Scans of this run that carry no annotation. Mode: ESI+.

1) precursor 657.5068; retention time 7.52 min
301.203 [0.9] 319.212 [7.0] 339.278 [1.6]
375.242 [5.4] 376.244 [1.8] 655.491 [20.3]
657.506 [100.0]

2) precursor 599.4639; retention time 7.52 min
95.058 [4.0] 109.077 [3.1] 149.113 [1.8]
169.068 [1.8] 181.066 [2.5] 245.212 [1.7]
313.166 [4.6] 317.198 [41.5] 317.247 [2.0]
318.198 [8.2] 319.208 [2.1] 345.298 [1.9]
597.445 [8.4] 599.463 [100.0]

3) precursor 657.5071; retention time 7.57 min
319.215 [10.6] 320.220 [3.0] 339.280 [3.9]
375.242 [30.7] 376.245 [6.0] 655.493 [73.8]
657.507 [100.0]

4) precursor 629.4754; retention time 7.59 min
135.093 [6.6] 164.093 [5.4] 277.203 [15.3]
295.144 [5.5] 317.194 [27.3] 337.265 [7.0]
349.227 [8.8] 373.229 [5.4] 375.243 [48.0]
376.239 [5.9] 615.502 [9.7] 627.464 [13.5]
627.521 [11.7] 629.474 [100.0]

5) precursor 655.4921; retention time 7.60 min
280.249 [3.4] 308.248 [3.5] 317.199 [10.4]
319.212 [4.6] 339.278 [3.5] 373.229 [3.7]
375.242 [67.7] 376.244 [13.7] 377.250 [3.8]
655.491 [100.0]

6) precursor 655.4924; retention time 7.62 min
317.202 [7.7] 375.242 [100.0] 376.246 [22.6]
377.246 [4.0] 655.492 [69.3]

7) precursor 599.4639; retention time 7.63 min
124.064 [1.7] 195.081 [1.7] 293.195 [1.8]
299.186 [2.1] 305.232 [1.8] 313.164 [2.8]
314.271 [1.5] 317.198 [36.7] 318.201 [8.1]
319.206 [3.5] 499.369 [2.8] 597.309 [3.1]
597.452 [7.8] 599.463 [100.0]

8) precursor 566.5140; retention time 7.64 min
96.056 [4.4] 133.079 [5.0] 247.225 [4.0]
259.229 [10.6] 264.256 [5.1] 272.246 [13.8]
276.256 [100.0] 277.258 [24.4] 282.265 [4.7]
294.268 [13.7] 338.295 [4.4] 350.296 [4.3]
368.309 [9.3] 530.489 [6.8]

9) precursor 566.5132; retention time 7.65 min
108.056 [5.2] 133.080 [4.2] 147.095 [4.2]
259.228 [10.4] 272.245 [10.4] 276.256 [100.0]
277.259 [21.3] 294.267 [11.3] 368.307 [6.1]
530.490 [5.7]

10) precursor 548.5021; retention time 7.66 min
96.055 [4.8] 105.044 [5.0] 133.081 [5.5]
259.229 [13.8] 272.246 [7.6] 273.249 [12.0]
276.256 [100.0] 277.257 [22.1] 278.265 [4.5]
294.266 [9.3] 368.304 [4.1] 545.395 [7.3]
546.384 [4.2] 546.423 [4.1]

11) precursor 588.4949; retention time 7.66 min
118.070 [1.8] 123.094 [2.4] 209.061 [1.7]
334.224 [1.8] 348.247 [1.9] 585.472 [1.8]
586.460 [2.3] 588.494 [100.0]

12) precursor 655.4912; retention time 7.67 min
121.083 [3.7] 207.086 [4.5] 208.083 [3.0]
317.199 [21.3] 325.206 [2.9] 327.219 [3.1]
339.185 [4.0] 345.246 [2.8] 373.227 [7.1]
375.259 [3.3] 377.233 [2.6] 588.496 [27.2]
589.502 [11.6] 590.516 [2.7] 653.477 [2.8]
655.492 [100.0]

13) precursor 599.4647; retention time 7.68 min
109.076 [3.1] 267.109 [4.2] 297.159 [2.9]
299.185 [4.2] 317.200 [68.8] 318.201 [12.0]
319.210 [7.1] 597.313 [3.6] 597.442 [10.9]
599.465 [100.0]

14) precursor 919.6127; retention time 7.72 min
133.064 [1.2] 146.958 [2.0] 273.176 [1.5]
313.168 [10.2] 314.173 [2.7] 315.178 [1.6]
319.213 [1.4] 614.378 [1.2] 621.488 [1.2]
622.489 [1.6] 627.405 [6.9] 628.411 [2.5]
629.422 [4.6] 630.416 [3.7] 631.431 [1.6]
637.471 [1.5] 639.503 [1.4] 643.395 [7.6]
644.400 [2.1] 645.413 [2.8] 804.562 [1.8]
879.610 [1.2] 916.278 [1.9] 916.630 [1.8]
916.938 [1.6] 917.657 [1.7] 917.729 [4.7]
919.612 [100.0]

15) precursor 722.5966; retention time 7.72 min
95.059 [3.1] 120.941 [13.7] 133.079 [3.7]
236.132 [13.6] 337.271 [3.2] 364.280 [3.2]
442.350 [4.7] 460.361 [30.6] 461.367 [12.0]
462.369 [3.1] 480.359 [4.0] 498.375 [11.9]
499.380 [6.8] 599.503 [10.8] 600.503 [8.4]
601.517 [17.1] 602.518 [3.7] 621.480 [9.4]
622.487 [9.2] 623.498 [23.0] 624.498 [7.6]
625.506 [3.3] 685.435 [6.0] 719.462 [9.8]
720.468 [4.5] 720.547 [3.3] 720.591 [3.6]
722.596 [100.0]

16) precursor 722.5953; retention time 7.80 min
91.028 [4.0] 120.940 [11.7] 130.065 [3.1]
236.135 [14.9] 265.238 [3.1] 313.168 [5.2]
315.178 [3.1] 442.348 [7.0] 460.357 [30.4]
461.361 [5.4] 498.372 [12.9] 499.380 [4.5]
599.503 [12.4] 600.513 [6.2] 601.516 [14.7]
602.526 [5.0] 603.523 [4.0] 621.493 [10.0]
622.493 [6.2] 623.500 [24.5] 624.504 [7.9]
625.511 [6.5] 685.440 [6.5] 686.442 [3.3]
719.458 [7.1] 719.580 [37.5] 720.586 [24.4]
722.595 [100.0]

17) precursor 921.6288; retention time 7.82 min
107.057 [2.0] 319.218 [2.3] 331.178 [12.0]
332.181 [5.7] 333.189 [3.6] 613.421 [3.3]
629.414 [1.7] 639.501 [1.9] 645.413 [13.7]
646.414 [5.9] 647.425 [6.2] 648.430 [1.5]
804.565 [2.1] 805.552 [1.5] 917.620 [1.7]
917.714 [1.5] 919.596 [2.4] 919.742 [35.7]
921.629 [100.0]

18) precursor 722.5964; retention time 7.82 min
120.944 [4.7] 236.135 [8.8] 263.225 [4.1]
460.357 [36.8] 461.360 [8.8] 498.374 [13.0]
551.330 [4.5] 599.500 [8.0] 600.508 [6.2]
601.516 [14.1] 602.514 [8.0] 603.526 [3.8]
621.484 [15.6] 622.488 [6.0] 623.500 [21.9]
624.502 [9.2] 625.511 [7.7] 685.437 [8.4]
686.441 [5.6] 719.471 [11.5] 719.581 [90.6]
720.472 [6.1] 720.588 [46.8] 722.596 [100.0]

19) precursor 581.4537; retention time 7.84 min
95.059 [4.3] 301.202 [100.0] 302.207 [20.0]
303.217 [41.9] 304.220 [5.2] 579.272 [4.4]
581.458 [12.4]

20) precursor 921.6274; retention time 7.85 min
319.215 [2.0] 331.179 [15.8] 332.182 [3.8]
333.188 [3.0] 592.439 [1.7] 614.418 [1.8]
637.477 [3.4] 639.495 [1.9] 645.416 [13.5]
646.416 [5.7] 647.430 [3.0] 917.602 [2.4]
917.719 [2.4] 918.597 [3.1] 918.722 [2.4]
919.618 [4.0] 919.740 [37.7] 921.626 [100.0]

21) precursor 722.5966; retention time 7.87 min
120.943 [8.1] 123.094 [3.2] 135.093 [3.5]
236.135 [15.2] 442.343 [4.6] 460.359 [35.3]
461.362 [15.5] 462.369 [2.5] 480.362 [3.5]
498.376 [11.9] 499.384 [5.2] 599.498 [7.2]
601.518 [14.8] 602.511 [4.8] 621.483 [14.6]
622.492 [7.9] 623.503 [16.1] 624.503 [7.4]
625.516 [3.7] 626.519 [3.7] 657.518 [3.0]
685.442 [4.7] 686.434 [3.3] 719.462 [6.0]
719.587 [4.6] 720.462 [4.8] 720.592 [7.3]
722.597 [100.0]

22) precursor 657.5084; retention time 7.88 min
123.017 [2.7] 269.132 [2.6] 319.209 [10.6]
320.215 [3.7] 375.244 [11.3] 377.257 [23.5]
378.263 [3.3] 655.497 [3.1] 655.578 [3.7]
657.505 [100.0]

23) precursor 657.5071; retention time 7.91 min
80.920 [4.0] 319.214 [13.8] 375.240 [15.0]
376.104 [2.9] 376.247 [3.6] 377.260 [26.0]
378.264 [4.6] 379.257 [3.9] 410.236 [3.0]
654.512 [4.4] 655.490 [3.6] 657.509 [100.0]

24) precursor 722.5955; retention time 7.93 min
120.943 [5.8] 121.078 [2.2] 144.079 [3.2]
236.136 [11.8] 442.354 [4.5] 460.359 [40.6]
461.363 [9.1] 480.364 [5.0] 498.377 [11.3]
499.372 [2.2] 511.258 [3.0] 551.332 [2.5]
567.325 [3.9] 599.498 [4.0] 601.518 [10.2]
621.486 [6.2] 622.487 [5.4] 623.383 [9.1]
623.500 [15.5] 624.500 [6.2] 637.479 [3.2]
685.437 [6.9] 719.461 [2.4] 719.523 [3.7]
719.565 [4.9] 720.461 [2.9] 720.592 [3.4]
722.595 [100.0]

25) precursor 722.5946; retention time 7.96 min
120.943 [8.5] 149.075 [8.1] 236.136 [14.9]
363.162 [4.2] 442.343 [6.9] 455.193 [3.8]
460.359 [34.9] 461.361 [14.5] 462.365 [3.9]
480.369 [6.4] 498.377 [14.6] 499.382 [3.8]
511.259 [6.7] 567.323 [15.9] 599.505 [8.1]
600.506 [4.5] 601.518 [15.2] 602.529 [4.0]
621.487 [7.2] 622.486 [9.3] 623.384 [19.7]
623.497 [15.4] 624.394 [6.5] 624.498 [6.3]
685.432 [8.6] 720.465 [4.8] 720.591 [3.2]
722.596 [100.0]

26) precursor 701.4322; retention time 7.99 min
601.516 [6.1] 637.486 [5.6] 645.369 [100.0]
646.371 [44.8] 647.379 [11.2]

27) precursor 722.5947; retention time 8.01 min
109.077 [3.5] 120.943 [4.4] 149.075 [3.7]
236.137 [10.3] 237.141 [4.5] 419.226 [3.3]
442.346 [3.6] 460.359 [36.9] 461.362 [13.6]
462.367 [3.7] 498.376 [14.7] 499.380 [6.4]
511.257 [5.2] 567.320 [5.4] 599.508 [5.9]
600.509 [3.2] 601.521 [11.3] 602.517 [4.7]
603.532 [3.8] 621.424 [2.7] 621.483 [8.7]
622.489 [4.2] 623.385 [10.5] 623.500 [12.2]
624.504 [4.4] 625.513 [5.6] 685.431 [8.9]
722.594 [100.0]

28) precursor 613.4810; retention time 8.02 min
83.059 [3.6] 123.018 [3.2] 233.094 [2.9]
310.302 [5.6] 327.324 [2.7] 331.218 [8.6]
333.227 [11.8] 334.225 [2.6] 569.379 [3.4]
611.464 [6.0] 613.480 [100.0]

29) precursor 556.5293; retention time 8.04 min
109.075 [4.4] 111.056 [4.1] 249.126 [5.9]
254.237 [4.9] 254.266 [11.4] 266.270 [49.8]
267.274 [7.5] 272.240 [14.3] 273.247 [5.1]
284.282 [86.1] 285.285 [13.5] 302.294 [5.5]
363.172 [4.1] 520.502 [19.6] 521.510 [6.4]
538.516 [100.0] 539.518 [39.9] 540.528 [9.8]

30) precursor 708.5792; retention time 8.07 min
120.949 [2.7] 123.016 [3.3] 144.078 [5.5]
236.133 [16.5] 365.101 [3.8] 415.222 [2.9]
428.335 [4.7] 446.340 [37.0] 447.346 [13.7]
448.349 [3.3] 480.363 [2.6] 481.378 [2.7]
495.265 [8.1] 496.262 [4.4] 498.380 [14.1]
499.419 [2.7] 551.321 [13.5] 552.342 [2.6]
578.509 [5.9] 595.466 [6.2] 607.384 [15.1]
608.399 [3.8] 611.461 [6.1] 613.488 [3.3]
637.472 [2.9] 663.456 [6.8] 705.545 [3.8]
708.581 [100.0]

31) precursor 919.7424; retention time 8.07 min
131.056 [3.4] 217.089 [3.5] 319.217 [5.4]
329.162 [15.8] 331.181 [6.7] 355.061 [3.5]
371.087 [3.5] 481.337 [3.4] 597.483 [3.5]
599.499 [3.5] 623.498 [3.9] 637.467 [3.5]
637.491 [4.1] 643.402 [11.2] 644.396 [4.7]
645.412 [7.0] 646.413 [5.1] 745.485 [4.0]
756.532 [7.0] 774.531 [3.7] 782.582 [3.4]
785.547 [6.0] 786.533 [4.3] 903.612 [7.0]
904.625 [4.8] 916.697 [4.0] 917.732 [7.6]
919.743 [100.0]

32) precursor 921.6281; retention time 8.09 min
299.053 [5.2] 319.217 [7.8] 329.167 [9.9]
331.171 [4.7] 355.061 [18.9] 371.092 [7.3]
429.086 [5.9] 623.505 [4.0] 637.493 [6.7]
643.404 [6.9] 644.398 [5.4] 645.421 [7.8]
672.436 [4.9] 756.522 [4.1] 785.539 [6.7]
903.604 [5.9] 918.725 [5.2] 919.613 [83.2]
919.741 [100.0] 921.625 [46.5]

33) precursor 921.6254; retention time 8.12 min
329.161 [12.4] 355.063 [15.2] 429.084 [4.8]
643.393 [9.1] 644.398 [6.8] 785.546 [4.3]
904.616 [4.6] 918.724 [4.7] 919.614 [100.0]
919.744 [78.8] 921.621 [41.1]

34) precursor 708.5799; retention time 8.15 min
236.136 [14.2] 237.093 [3.2] 354.289 [3.5]
428.331 [7.8] 446.343 [49.0] 447.349 [11.9]
448.357 [5.7] 480.358 [4.6] 484.377 [4.3]
495.265 [10.5] 496.271 [5.7] 498.374 [20.8]
551.330 [9.7] 552.336 [3.5] 607.394 [12.7]
608.391 [5.1] 611.473 [5.0] 613.483 [8.4]
614.468 [3.9] 639.504 [15.4] 640.504 [4.0]
663.458 [5.5] 664.462 [3.4] 693.452 [4.8]
705.543 [7.6] 706.457 [3.8] 706.537 [3.2]
708.577 [100.0]

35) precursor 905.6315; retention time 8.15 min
173.115 [1.5] 299.192 [1.3] 311.135 [1.4]
315.185 [2.4] 613.425 [5.8] 614.426 [3.0]
629.418 [10.0] 630.413 [4.7] 692.619 [1.6]
901.641 [1.4] 902.722 [1.3] 903.722 [1.4]
905.632 [100.0]

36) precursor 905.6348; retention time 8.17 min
97.039 [1.0] 124.064 [1.4] 133.078 [1.2]
260.194 [1.1] 299.191 [1.8] 305.970 [1.0]
315.186 [5.1] 368.763 [1.0] 589.419 [1.2]
607.428 [1.3] 613.369 [1.0] 613.424 [4.0]
614.418 [2.0] 629.420 [12.7] 630.422 [5.3]
631.423 [1.1] 865.635 [1.5] 902.772 [1.2]
903.656 [1.0] 905.632 [100.0]

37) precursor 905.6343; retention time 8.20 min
105.045 [1.2] 119.059 [1.1] 124.063 [0.9]
147.095 [1.1] 159.098 [1.0] 161.112 [0.8]
178.081 [0.8] 197.115 [0.9] 259.192 [1.3]
299.184 [1.8] 300.185 [1.0] 315.185 [4.9]
347.244 [0.8] 355.221 [0.8] 375.273 [0.8]
589.417 [0.8] 590.423 [1.2] 591.439 [2.1]
592.439 [1.0] 593.451 [0.8] 613.425 [6.9]
614.429 [2.0] 615.420 [0.7] 629.419 [14.7]
630.427 [5.4] 865.625 [1.2] 866.640 [1.4]
905.631 [100.0]

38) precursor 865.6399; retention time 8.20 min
105.048 [4.9] 119.063 [4.9] 145.080 [4.9]
147.094 [4.3] 185.116 [3.4] 225.146 [3.4]
251.168 [4.3] 259.188 [7.1] 261.207 [4.6]
317.273 [3.3] 405.302 [3.4] 409.300 [3.9]
484.363 [3.5] 589.423 [7.6] 639.492 [14.1]
640.502 [8.9] 745.477 [4.0] 753.498 [3.4]
783.561 [4.3] 804.558 [5.5] 805.555 [3.4]
806.560 [3.4] 809.581 [3.4] 862.268 [5.6]
862.594 [5.9] 862.908 [7.0] 865.639 [100.0]

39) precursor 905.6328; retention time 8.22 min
97.074 [0.6] 109.076 [0.6] 117.045 [0.7]
147.096 [0.7] 259.194 [0.6] 263.169 [0.7]
299.188 [1.2] 315.186 [2.0] 591.444 [2.1]
592.462 [0.9] 607.444 [0.8] 613.423 [6.8]
614.426 [1.8] 615.437 [1.2] 629.422 [14.2]
630.422 [8.8] 639.496 [0.6] 865.636 [0.7]
867.650 [0.7] 905.633 [100.0]

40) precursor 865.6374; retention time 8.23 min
81.042 [5.6] 171.098 [5.2] 183.099 [3.7]
199.118 [4.4] 237.145 [4.4] 259.189 [4.2]
359.243 [3.7] 363.256 [4.6] 375.264 [3.9]
407.284 [5.2] 471.332 [4.2] 484.363 [4.2]
533.391 [4.9] 579.423 [4.3] 607.452 [3.7]
639.510 [13.1] 640.505 [8.5] 682.489 [4.6]
781.539 [4.1] 804.570 [6.1] 809.577 [5.9]
823.579 [5.0] 862.247 [7.0] 862.594 [10.9]
862.919 [8.6] 863.251 [5.1] 863.599 [4.0]
865.639 [100.0]

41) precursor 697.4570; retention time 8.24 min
80.920 [26.3] 82.916 [9.1] 95.059 [6.3]
194.084 [5.5] 337.258 [8.4] 417.258 [17.7]
432.332 [10.3] 497.277 [5.9] 575.503 [24.0]
576.501 [8.4] 597.485 [21.9] 598.488 [14.7]
599.505 [16.1] 601.520 [18.2] 639.496 [100.0]
640.496 [30.6] 641.509 [6.3] 694.575 [7.6]
695.466 [22.8]

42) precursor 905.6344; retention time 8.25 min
107.058 [0.8] 131.064 [1.0] 163.091 [0.9]
288.981 [0.8] 299.190 [1.2] 300.198 [0.9]
315.185 [2.4] 589.436 [2.1] 590.421 [1.0]
591.437 [2.6] 592.442 [1.4] 607.427 [0.8]
613.423 [6.5] 614.427 [2.7] 615.434 [0.8]
629.421 [15.6] 630.420 [7.0] 631.429 [1.7]
865.630 [1.3] 867.645 [1.2] 902.610 [1.0]
903.644 [1.2] 905.635 [100.0]

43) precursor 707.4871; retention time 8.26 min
236.135 [7.1] 446.346 [24.3] 447.347 [4.2]
498.374 [6.1] 551.324 [5.4] 639.497 [100.0]
640.500 [44.6] 641.505 [9.6]

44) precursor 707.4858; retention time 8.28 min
236.134 [13.8] 428.332 [7.6] 446.342 [32.9]
447.341 [9.5] 495.260 [10.7] 498.380 [10.3]
551.328 [12.5] 607.388 [4.7] 613.480 [5.6]
639.498 [100.0] 640.498 [53.1] 641.502 [10.3]
663.454 [12.8] 664.452 [4.7] 705.597 [7.2]
707.483 [4.6]

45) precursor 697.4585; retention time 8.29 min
80.921 [15.1] 95.058 [8.7] 109.075 [6.4]
120.942 [9.7] 123.093 [6.1] 193.064 [7.5]
263.226 [11.2] 319.208 [6.3] 337.262 [9.3]
359.248 [7.9] 383.177 [5.4] 575.502 [38.1]
576.496 [20.4] 597.481 [43.3] 598.491 [31.4]
599.491 [15.1] 600.507 [10.1] 601.502 [11.4]
602.522 [5.5] 616.496 [5.7] 639.500 [100.0]
640.496 [34.7] 641.494 [8.7] 695.474 [13.9]

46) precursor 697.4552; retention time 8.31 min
80.920 [24.5] 81.043 [4.7] 82.917 [5.6]
95.060 [6.0] 120.942 [9.2] 133.080 [5.0]
179.161 [4.4] 337.266 [7.0] 575.505 [21.6]
576.520 [4.3] 597.485 [32.5] 598.488 [17.6]
599.490 [8.0] 601.515 [9.8] 639.496 [100.0]
640.498 [45.9] 641.498 [9.9] 694.469 [5.2]
695.461 [10.3]

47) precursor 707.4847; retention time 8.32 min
90.951 [5.0] 236.136 [5.1] 337.268 [4.1]
359.249 [4.0] 446.342 [27.1] 447.344 [5.8]
480.368 [4.2] 495.260 [4.9] 498.384 [6.5]
552.338 [4.3] 607.394 [5.7] 608.396 [4.3]
613.473 [6.5] 639.497 [100.0] 640.496 [45.1]
641.505 [7.0] 663.457 [6.7] 705.601 [14.5]

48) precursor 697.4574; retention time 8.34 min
80.920 [19.7] 82.918 [5.1] 95.060 [8.9]
109.082 [4.9] 113.071 [4.2] 120.943 [9.6]
199.132 [4.2] 261.205 [4.8] 263.226 [8.1]
264.225 [8.3] 337.260 [8.0] 411.354 [4.7]
439.213 [4.6] 575.506 [22.5] 576.513 [14.5]
577.519 [4.0] 597.484 [32.4] 598.484 [15.9]
599.496 [20.8] 602.517 [6.2] 639.496 [100.0]
640.507 [34.1] 641.507 [10.4] 694.570 [5.6]
695.473 [13.2] 697.454 [6.1]

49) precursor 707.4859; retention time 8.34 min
236.136 [10.7] 337.267 [4.1] 428.335 [4.1]
446.344 [27.8] 447.351 [6.3] 495.267 [7.7]
496.261 [6.2] 498.379 [12.7] 551.331 [6.3]
552.342 [5.7] 607.387 [7.5] 613.487 [7.2]
639.495 [100.0] 640.498 [57.5] 641.495 [15.1]
663.477 [4.1] 705.605 [20.3]

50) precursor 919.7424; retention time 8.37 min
319.214 [6.4] 623.493 [3.8] 637.482 [6.4]
638.491 [2.6] 639.488 [4.5] 741.431 [3.7]
917.723 [10.3] 919.743 [100.0]

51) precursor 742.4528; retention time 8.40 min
124.915 [10.5] 142.927 [7.9] 461.199 [93.3]
462.203 [17.8] 463.215 [6.8] 623.505 [4.3]
657.503 [7.1] 739.430 [13.4] 739.621 [10.1]
740.433 [5.0] 742.453 [100.0]

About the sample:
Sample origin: Cantharellus subalbidus
Mass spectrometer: impact HD
This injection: extract: methanol; setting: wild collected, mushroom festival, rural; material: mushroom fruiting body tissue
Project: Mount Pisgah Mushrooms 2019 Samples
Keywords: Mushrooms, Mount Pisgah
